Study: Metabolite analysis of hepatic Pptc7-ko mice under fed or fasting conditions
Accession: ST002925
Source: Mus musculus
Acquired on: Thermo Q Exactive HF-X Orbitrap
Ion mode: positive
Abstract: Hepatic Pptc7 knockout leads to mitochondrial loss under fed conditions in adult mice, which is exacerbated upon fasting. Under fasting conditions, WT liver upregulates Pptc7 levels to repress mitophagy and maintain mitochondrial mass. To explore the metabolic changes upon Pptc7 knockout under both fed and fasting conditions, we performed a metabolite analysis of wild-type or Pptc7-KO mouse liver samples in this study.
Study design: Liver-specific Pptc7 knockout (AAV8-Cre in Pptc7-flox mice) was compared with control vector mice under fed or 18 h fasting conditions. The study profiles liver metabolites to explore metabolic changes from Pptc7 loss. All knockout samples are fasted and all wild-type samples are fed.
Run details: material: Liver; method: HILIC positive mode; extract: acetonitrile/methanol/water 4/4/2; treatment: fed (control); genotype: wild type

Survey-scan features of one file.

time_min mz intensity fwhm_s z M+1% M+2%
9.33 178.009 2.5e5 3 - - -
9.33 264.063 2.4e5 17 - - -
9.34 106.112 2.2e6 11 - - -
9.34 320.065 1.1e6 19 - - -
9.34 383.116 9.7e5 9 - - -
9.34 104.127 8.0e5 7 - - -
9.34 241.154 4.9e5 5 - - -
9.34 198.097 4.5e5 14 - - -
9.34 229.155 3.6e5 8 - - -
9.34 201.063 3.0e5 4 - - -
9.35 279.039 2.5e6 19 - - -
9.35 244.079 2.5e6 10 1 9 -
9.35 104.651 2.1e5 4 - - -
9.36 104.040 1.0e6 3 - - -
9.36 79.990 2.1e5 28 - - -
9.37 85.029 4.2e5 10 - - -
9.38 240.120 5.7e5 5 - - -
9.38 205.057 3.3e5 10 - - -
9.38 104.651 2.2e5 4 - - -
9.39 105.043 1.7e6 8 - - -
9.39 219.026 1.1e6 10 - - -
9.41 234.077 1.4e6 7 - - -
9.41 136.076 1.3e6 4 1 8 -
9.41 165.055 1.1e6 5 - - -
9.41 123.044 3.1e5 5 - - -
9.41 364.121 2.7e5 5 - - -
9.41 226.045 2.1e5 4 - - -
9.42 162.076 1.2e6 34 - - -
9.42 685.436 1.1e6 14 1 45 14
9.42 277.089 9.1e5 5 - - -
9.42 437.193 3.5e5 31 1 36 -
9.42 144.066 3.4e5 32 - - -
9.43 202.069 1.0e6 11 - - -
9.43 138.058 5.1e5 13 - - -
9.43 211.012 4.4e5 10 - - -
9.43 541.505 3.1e5 5 2 57 -
9.43 701.409 2.7e5 6 1 39 -
9.44 103.848 6.5e5 5 - - -
9.46 74.061 4.0e5 17 - - -
9.47 260.149 2.0e6 7 1 15 -
